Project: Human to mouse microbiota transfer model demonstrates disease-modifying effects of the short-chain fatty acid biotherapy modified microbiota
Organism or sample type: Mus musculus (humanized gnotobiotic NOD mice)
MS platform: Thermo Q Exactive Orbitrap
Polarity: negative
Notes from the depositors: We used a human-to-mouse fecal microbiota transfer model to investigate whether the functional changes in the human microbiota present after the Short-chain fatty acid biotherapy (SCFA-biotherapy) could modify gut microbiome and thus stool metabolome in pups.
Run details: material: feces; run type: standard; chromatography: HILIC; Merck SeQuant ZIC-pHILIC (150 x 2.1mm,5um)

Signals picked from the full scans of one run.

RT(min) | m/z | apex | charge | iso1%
23.11 | 192.920 | 5.5e4 | - | -
23.11 | 107.025 | 3.2e4 | - | -
23.12 | 503.796 | 3.4e4 | - | -
23.14 | 485.772 | 3.2e4 | - | -
23.15 | 152.927 | 6.4e4 | - | -
23.17 | 479.795 | 3.8e4 | - | -
23.17 | 497.778 | 3.2e4 | - | -
23.19 | 370.823 | 3.2e4 | - | -
23.19 | 90.977 | 3.0e4 | - | -
23.20 | 94.993 | 6.1e4 | - | -
23.22 | 264.884 | 3.9e4 | - | -
23.27 | 396.822 | 4.4e4 | - | -
23.27 | 90.979 | 3.1e4 | - | -
23.30 | 194.930 | 3.2e4 | - | -
23.33 | 118.951 | 3.0e4 | - | -
23.45 | 636.727 | 3.5e4 | - | -
23.45 | 365.844 | 3.0e4 | - | -
23.47 | 156.908 | 5.1e4 | - | -
23.48 | 434.800 | 4.2e4 | - | -
23.51 | 580.740 | 3.9e4 | - | -
23.58 | 433.828 | 3.5e4 | - | -
23.58 | 644.714 | 3.2e4 | - | -
23.60 | 579.743 | 3.3e4 | - | -
23.60 | 590.735 | 3.3e4 | - | -
23.60 | 497.778 | 3.0e4 | - | -
23.61 | 94.993 | 8.0e4 | - | -
23.61 | 467.787 | 3.0e4 | - | -
23.66 | 572.753 | 3.5e4 | - | -
23.66 | 300.894 | 3.2e4 | - | -
23.68 | 90.981 | 4.5e4 | - | -
23.68 | 90.961 | 3.7e4 | - | -
23.69 | 570.744 | 3.2e4 | - | -
23.69 | 414.803 | 3.0e4 | - | -
23.71 | 374.829 | 3.1e4 | - | -
23.76 | 90.965 | 3.7e4 | - | -
23.79 | 600.732 | 3.0e4 | - | -
23.81 | 354.835 | 3.2e4 | - | -
23.83 | 90.966 | 3.0e4 | - | -
23.86 | 561.758 | 3.9e4 | - | -
23.89 | 499.776 | 3.6e4 | - | -
23.89 | 365.843 | 3.2e4 | - | -
23.92 | 90.977 | 3.3e4 | - | -
23.92 | 328.364 | 3.1e4 | - | -
23.96 | 94.993 | 8.9e4 | - | -
23.97 | 264.952 | 3.4e4 | - | -
23.99 | 403.808 | 3.2e4 | - | -
24.01 | 414.803 | 3.5e4 | - | -
24.02 | 369.850 | 3.4e4 | - | -
24.09 | 90.961 | 3.4e4 | - | -
24.09 | 367.838 | 3.1e4 | - | -
24.12 | 90.977 | 3.6e4 | - | -
24.12 | 132.057 | 3.5e4 | - | -
24.12 | 583.747 | 3.4e4 | - | -
24.15 | 644.719 | 3.0e4 | - | -
24.17 | 90.965 | 3.4e4 | - | -
24.17 | 672.698 | 3.2e4 | - | -
24.18 | 185.106 | 3.5e4 | - | -
24.18 | 562.754 | 3.2e4 | - | -
24.22 | 498.777 | 3.0e4 | - | -
24.23 | 138.914 | 6.4e4 | - | -
24.23 | 505.766 | 3.8e4 | - | -
24.23 | 317.866 | 3.3e4 | - | -
24.25 | 550.763 | 3.5e4 | - | -
24.27 | 274.882 | 3.1e4 | - | -
24.27 | 630.713 | 3.1e4 | - | -
24.33 | 407.817 | 3.4e4 | - | -
24.36 | 90.965 | 3.6e4 | - | -
24.38 | 107.036 | 3.3e4 | - | -
24.40 | 90.977 | 3.5e4 | - | -
24.41 | 364.829 | 3.0e4 | - | -
24.49 | 550.760 | 3.2e4 | - | -
24.49 | 90.965 | 3.1e4 | - | -
24.59 | 96.977 | 8.4e4 | - | -
24.61 | 417.813 | 3.0e4 | - | -
24.63 | 94.993 | 1.1e5 | - | -
24.69 | 559.747 | 3.5e4 | - | -
24.74 | 90.977 | 4.0e4 | - | -
24.77 | 90.980 | 4.7e4 | - | -
24.79 | 90.965 | 3.6e4 | - | -
24.79 | 120.057 | 3.5e4 | - | -
24.84 | 90.965 | 3.3e4 | - | -
24.85 | 286.380 | 3.2e4 | - | -
24.87 | 369.851 | 3.2e4 | - | -
24.87 | 159.067 | 3.1e4 | - | -
24.90 | 94.993 | 1.1e5 | - | -
24.90 | 600.732 | 3.3e4 | - | -
24.92 | 163.062 | 5.6e4 | - | -
24.93 | 178.062 | 3.1e4 | - | -
24.97 | 375.845 | 3.3e4 | - | -
25.02 | 398.829 | 3.0e4 | - | -
25.03 | 588.728 | 3.4e4 | - | -
25.03 | 90.981 | 3.4e4 | - | -
25.05 | 306.375 | 3.0e4 | - | -
25.11 | 94.993 | 1.1e5 | - | -
25.13 | 90.965 | 3.5e4 | - | -
25.15 | 632.719 | 3.0e4 | - | -
25.18 | 612.729 | 3.3e4 | - | -
25.26 | 580.741 | 3.0e4 | - | -
25.31 | 90.978 | 4.0e4 | - | -
25.32 | 506.765 | 3.4e4 | - | -
25.37 | 402.812 | 5.5e4 | - | -
25.41 | 365.844 | 3.3e4 | - | -
25.42 | 263.887 | 3.3e4 | - | -
25.49 | 168.961 | 3.3e4 | - | -
25.49 | 185.106 | 3.0e4 | - | -
25.50 | 398.829 | 3.1e4 | - | -
25.54 | 90.965 | 3.0e4 | - | -
25.58 | 328.364 | 3.2e4 | - | -
25.60 | 650.708 | 3.0e4 | - | -
25.62 | 611.730 | 3.4e4 | - | -
25.65 | 99.020 | 1.4e5 | - | -
25.70 | 281.871 | 3.8e4 | - | -
25.75 | 94.993 | 1.0e5 | - | -
25.75 | 229.888 | 4.3e4 | - | -
25.75 | 295.876 | 3.0e4 | - | -
25.76 | 612.731 | 3.0e4 | - | -
25.76 | 498.777 | 3.0e4 | - | -
25.78 | 90.977 | 4.3e4 | - | -
25.83 | 558.750 | 3.9e4 | - | -
25.84 | 90.965 | 4.0e4 | - | -
25.86 | 214.934 | 5.0e4 | - | -
25.86 | 133.018 | 3.4e4 | - | -
25.88 | 294.877 | 1.1e5 | - | -
25.89 | 459.801 | 3.4e4 | - | -
25.92 | 423.805 | 3.4e4 | - | -
25.94 | 462.804 | 3.1e4 | - | -
25.96 | 440.818 | 3.6e4 | - | -
25.97 | 178.951 | 8.5e4 | - | -
25.97 | 403.808 | 4.3e4 | - | -
25.97 | 452.786 | 3.2e4 | - | -
25.97 | 566.738 | 3.1e4 | - | -
25.99 | 572.751 | 3.4e4 | - | -
26.00 | 588.729 | 3.1e4 | - | -
26.02 | 92.976 | 3.3e4 | - | -
26.04 | 497.779 | 4.0e4 | - | -
26.04 | 550.760 | 3.6e4 | - | -
26.05 | 485.772 | 3.3e4 | - | -
26.07 | 291.869 | 5.1e4 | - | -
26.07 | 186.921 | 4.9e4 | - | -
26.09 | 184.938 | 4.1e4 | - | -
26.09 | 149.963 | 3.9e4 | - | -
26.09 | 90.977 | 3.5e4 | - | -
26.09 | 263.887 | 3.2e4 | - | -
26.09 | 90.980 | 3.1e4 | - | -
26.12 | 100.004 | 1.4e5 | - | -
26.12 | 222.930 | 6.3e4 | - | -
26.12 | 90.961 | 3.6e4 | - | -
26.12 | 519.771 | 3.1e4 | - | -
26.13 | 332.843 | 9.1e4 | - | -
26.13 | 664.709 | 3.0e4 | - | -
26.15 | 238.907 | 1.1e5 | - | -
26.15 | 314.881 | 5.4e4 | - | -
26.15 | 330.856 | 5.3e4 | - | -
26.15 | 608.723 | 3.2e4 | - | -
26.18 | 282.870 | 1.4e5 | - | -
26.18 | 188.954 | 1.0e5 | - | -
26.18 | 310.853 | 4.4e4 | - | -
26.20 | 477.784 | 4.1e4 | - | -
26.22 | 300.854 | 3.1e4 | - | -
26.23 | 459.800 | 3.1e4 | - | -
26.23 | 509.773 | 3.1e4 | - | -
26.25 | 274.882 | 4.4e4 | - | -
26.26 | 245.902 | 3.3e4 | - | -
26.26 | 208.929 | 3.1e4 | - | -
26.28 | 435.798 | 5.2e4 | - | -
26.28 | 90.977 | 4.4e4 | - | -
26.30 | 94.993 | 9.7e4 | - | -
26.30 | 569.744 | 3.5e4 | - | -
26.31 | 347.860 | 9.2e4 | - | -
26.31 | 538.754 | 5.4e4 | - | -
26.31 | 234.908 | 3.2e4 | - | -
26.31 | 528.770 | 3.1e4 | - | -
26.35 | 500.786 | 4.8e4 | - | -
26.36 | 650.708 | 3.1e4 | - | -
26.36 | 502.786 | 3.0e4 | - | -
26.38 | 241.895 | 6.0e4 | - | -
26.39 | 208.915 | 5.1e4 | - | -
26.41 | 204.932 | 6.9e4 | - | -
26.44 | 233.398 | 3.1e4 | - | -
26.44 | 433.827 | 3.1e4 | - | -
26.46 | 249.883 | 1.2e5 | - | -
26.46 | 199.910 | 6.0e4 | - | -
26.46 | 261.891 | 5.7e4 | - | -
26.46 | 90.965 | 3.0e4 | - | -
26.47 | 299.857 | 6.0e4 | - | -
26.47 | 269.880 | 5.1e4 | - | -
26.49 | 352.839 | 9.9e4 | - | -
26.49 | 505.767 | 4.3e4 | - | -
26.49 | 580.742 | 3.6e4 | - | -
26.49 | 357.843 | 3.6e4 | - | -
26.49 | 611.731 | 3.2e4 | - | -
26.51 | 92.967 | 4.4e4 | - | -
26.51 | 413.808 | 4.3e4 | - | -
26.51 | 90.980 | 3.1e4 | - | -
26.52 | 583.748 | 3.1e4 | - | -
26.54 | 385.824 | 1.0e5 | - | -
26.54 | 455.795 | 6.3e4 | - | -
26.54 | 150.959 | 4.0e4 | - | -
26.54 | 90.965 | 3.7e4 | - | -
26.54 | 440.818 | 3.0e4 | - | -
26.56 | 100.004 | 1.5e5 | - | -
26.56 | 290.867 | 4.5e4 | - | -
26.56 | 90.962 | 3.7e4 | - | -
26.57 | 230.911 | 7.9e4 | - | -
26.57 | 317.882 | 3.3e4 | - | -
26.59 | 644.716 | 3.6e4 | - | -
26.59 | 245.404 | 3.2e4 | - | -
26.62 | 558.751 | 3.9e4 | - | -
26.64 | 263.888 | 3.0e4 | - | -
26.68 | 447.806 | 5.8e4 | - | -
26.70 | 441.816 | 8.4e4 | - | -
26.70 | 603.742 | 3.3e4 | - | -
26.72 | 397.833 | 6.9e4 | - | -
26.72 | 340.872 | 4.6e4 | - | -
26.72 | 354.835 | 3.7e4 | - | -
26.72 | 369.850 | 3.2e4 | - | -
26.75 | 396.826 | 5.9e4 | - | -
26.78 | 90.977 | 3.8e4 | - | -
26.78 | 636.730 | 3.5e4 | - | -
26.78 | 412.848 | 3.3e4 | - | -
26.80 | 491.789 | 6.8e4 | - | -
26.80 | 90.965 | 4.0e4 | - | -
26.80 | 614.741 | 3.7e4 | - | -
26.80 | 485.772 | 3.3e4 | - | -
26.80 | 159.041 | 3.0e4 | - | -
26.81 | 140.966 | 1.5e5 | - | -
26.81 | 438.807 | 8.5e4 | - | -
26.81 | 533.774 | 3.9e4 | - | -
26.81 | 495.802 | 3.0e4 | - | -
26.83 | 94.964 | 1.2e5 | - | -
26.83 | 94.993 | 1.1e5 | - | -
26.83 | 572.754 | 4.1e4 | - | -
26.83 | 130.964 | 3.4e4 | - | -
26.85 | 511.785 | 6.1e4 | - | -
26.85 | 519.772 | 3.8e4 | - | -
26.85 | 561.758 | 3.7e4 | - | -
26.86 | 405.821 | 1.1e5 | - | -
26.86 | 361.864 | 6.1e4 | - | -
26.86 | 550.761 | 4.9e4 | - | -
26.86 | 502.786 | 3.5e4 | - | -
26.86 | 486.810 | 3.2e4 | - | -
26.88 | 286.380 | 3.3e4 | - | -
26.89 | 160.936 | 5.1e4 | - | -
26.89 | 367.857 | 3.7e4 | - | -
26.89 | 356.349 | 3.5e4 | - | -
26.89 | 333.880 | 3.3e4 | - | -
26.91 | 375.844 | 4.7e4 | - | -
26.93 | 391.842 | 8.2e4 | - | -
26.93 | 594.744 | 4.6e4 | - | -
26.93 | 433.827 | 3.6e4 | - | -
26.94 | 196.936 | 1.1e5 | - | -
26.94 | 410.824 | 5.5e4 | - | -
26.94 | 453.825 | 4.8e4 | - | -
26.94 | 316.869 | 3.7e4 | - | -
26.94 | 317.882 | 3.0e4 | - | -
26.96 | 90.981 | 3.5e4 | - | -
26.96 | 452.812 | 3.4e4 | - | -
26.96 | 634.732 | 3.2e4 | - | -
26.97 | 458.804 | 1.0e5 | - | -
26.97 | 411.838 | 5.9e4 | - | -
26.97 | 368.871 | 5.2e4 | - | -
26.97 | 254.926 | 3.8e4 | - | -
26.97 | 339.362 | 3.2e4 | - | -
26.99 | 494.799 | 1.0e5 | - | -
26.99 | 341.868 | 8.1e4 | - | -
26.99 | 483.800 | 3.9e4 | - | -
26.99 | 383.854 | 3.5e4 | - | -
27.01 | 349.855 | 4.7e4 | - | -
27.01 | 503.797 | 4.4e4 | - | -
27.01 | 291.895 | 4.4e4 | - | -
27.01 | 500.817 | 4.1e4 | - | -
27.01 | 514.793 | 3.5e4 | - | -
27.01 | 310.878 | 3.4e4 | - | -
27.02 | 158.976 | 4.8e4 | - | -
27.02 | 462.804 | 4.4e4 | - | -
27.02 | 464.821 | 3.3e4 | - | -
27.04 | 144.030 | 6.0e4 | - | -
27.04 | 182.922 | 3.2e4 | - | -
27.04 | 534.788 | 3.0e4 | - | -
27.06 | 280.873 | 4.2e4 | - | -
27.07 | 142.917 | 1.5e5 | - | -
27.07 | 96.984 | 5.7e4 | - | -
27.07 | 247.989 | 4.5e4 | - | -
27.07 | 240.881 | 4.3e4 | - | -
27.07 | 163.896 | 3.5e4 | - | -
27.07 | 136.892 | 3.3e4 | - | -
27.09 | 112.004 | 1.6e5 | - | -
27.09 | 140.919 | 1.3e5 | - | -
27.09 | 108.937 | 9.9e4 | - | -
27.09 | 126.020 | 6.4e4 | - | -
27.09 | 101.981 | 6.4e4 | - | -
27.09 | 85.004 | 4.6e4 | - | -
27.09 | 157.025 | 3.3e4 | - | -
27.09 | 169.025 | 3.2e4 | - | -
27.09 | 155.010 | 3.1e4 | - | -
27.10 | 237.109 | 9.8e4 | - | -
27.10 | 103.004 | 5.9e4 | - | -
27.10 | 145.025 | 4.6e4 | - | -
27.10 | 118.015 | 3.5e4 | - | -
27.10 | 113.024 | 3.4e4 | - | -
27.10 | 142.015 | 3.1e4 | - | -
27.12 | 129.030 | 1.3e5 | - | -
27.12 | 153.030 | 9.1e4 | - | -
27.12 | 139.015 | 8.9e4 | - | -
27.12 | 174.909 | 8.2e4 | - | -
27.12 | 127.015 | 7.3e4 | - | -
27.12 | 130.014 | 6.8e4 | - | -
27.12 | 192.115 | 5.3e4 | - | -
27.12 | 244.961 | 4.5e4 | - | -
27.12 | 90.020 | 4.3e4 | - | -
27.12 | 152.971 | 4.1e4 | - | -
27.12 | 109.004 | 3.7e4 | - | -
27.13 | 141.030 | 1.3e5 | - | -
27.13 | 119.947 | 1.3e5 | - | -
27.13 | 128.035 | 1.2e5 | - | -
27.13 | 102.020 | 1.2e5 | - | -
27.13 | 118.952 | 1.1e5 | - | -
27.13 | 356.171 | 1.1e5 | - | -
27.13 | 277.144 | 9.6e4 | - | -
27.13 | 169.014 | 8.8e4 | - | -
27.13 | 197.808 | 7.5e4 | - | -
27.13 | 180.926 | 6.1e4 | - | -
27.13 | 178.998 | 5.7e4 | - | -
27.13 | 195.811 | 5.6e4 | - | -
27.13 | 117.056 | 5.0e4 | - | -
27.13 | 121.944 | 4.3e4 | - | -
27.13 | 158.944 | 3.8e4 | - | -
27.13 | 199.805 | 3.5e4 | - | -
27.13 | 177.042 | 3.4e4 | - | -
27.15 | 94.968 | 1.3e5 | - | -
27.15 | 237.949 | 1.1e5 | - | -
27.15 | 110.025 | 1.0e5 | - | -
27.15 | 271.061 | 8.8e4 | - | -
27.15 | 156.908 | 8.1e4 | - | -
27.15 | 142.026 | 6.9e4 | - | -
27.15 | 255.822 | 6.8e4 | - | -
27.15 | 116.035 | 6.5e4 | - | -
27.15 | 391.907 | 6.2e4 | - | -
27.15 | 124.040 | 6.1e4 | - | -
27.15 | 295.920 | 5.7e4 | - | -
27.15 | 188.023 | 5.6e4 | - | -
27.15 | 215.165 | 5.4e4 | - | -
27.15 | 87.009 | 5.4e4 | - | -
27.15 | 96.045 | 5.3e4 | - | -
27.15 | 140.934 | 5.1e4 | - | -
27.15 | 238.109 | 4.5e4 | - | -
27.15 | 161.012 | 4.5e4 | - | -
27.15 | 342.134 | 4.3e4 | - | -
27.15 | 228.915 | 4.2e4 | - | -
27.15 | 328.155 | 4.0e4 | - | -
27.15 | 242.176 | 3.8e4 | - | -
27.15 | 281.151 | 3.2e4 | - | -
27.16 | 187.861 | 1.6e5 | - | -
27.16 | 209.934 | 1.3e5 | - | -
27.16 | 288.909 | 1.3e5 | - | -
27.16 | 126.056 | 1.2e5 | - | -
27.16 | 189.858 | 1.2e5 | - | -
27.16 | 155.046 | 1.1e5 | - | -
27.16 | 112.040 | 1.1e5 | - | -
27.16 | 292.891 | 1.1e5 | - | -
27.16 | 377.137 | 1.1e5 | - | -
27.16 | 209.949 | 1.1e5 | - | -
27.16 | 412.873 | 1.0e5 | - | -
27.16 | 168.042 | 8.2e4 | - | -
27.16 | 130.087 | 7.7e4 | - | -
27.16 | 164.836 | 7.5e4 | - | -
27.16 | 246.057 | 7.4e4 | - | -
27.16 | 130.957 | 7.2e4 | - | -
27.16 | 156.041 | 7.1e4 | - | -
27.16 | 215.042 | 7.0e4 | - | -
27.16 | 257.819 | 6.8e4 | - | -
27.16 | 233.924 | 6.7e4 | - | -
27.16 | 116.072 | 6.4e4 | - | -
27.16 | 249.150 | 5.6e4 | - | -
27.16 | 230.916 | 5.4e4 | - | -
27.16 | 287.911 | 5.3e4 | - | -
27.16 | 157.062 | 5.2e4 | - | -
27.16 | 364.888 | 5.0e4 | - | -
27.16 | 167.983 | 4.9e4 | - | -
27.16 | 194.093 | 4.8e4 | - | -
27.16 | 214.914 | 4.8e4 | - | -
27.16 | 136.015 | 4.5e4 | - | -
27.16 | 132.066 | 4.4e4 | - | -
27.18 | 127.978 | 1.4e5 | - | -
27.18 | 150.031 | 1.3e5 | - | -
27.18 | 115.015 | 1.1e5 | - | -
27.18 | 143.046 | 1.0e5 | - | -
27.18 | 414.873 | 1.0e5 | - | -
27.18 | 253.883 | 8.1e4 | - | -
27.18 | 133.087 | 7.9e4 | - | -
27.18 | 142.051 | 7.3e4 | - | -
27.18 | 188.966 | 7.1e4 | - | -
27.18 | 182.057 | 7.1e4 | - | -
27.18 | 178.963 | 6.7e4 | - | -
27.18 | 134.895 | 6.6e4 | - | -
27.18 | 155.947 | 6.5e4 | - | -
27.18 | 153.067 | 6.3e4 | - | -
27.18 | 180.041 | 5.7e4 | - | -
27.18 | 87.020 | 5.6e4 | - | -
27.18 | 108.045 | 5.2e4 | - | -
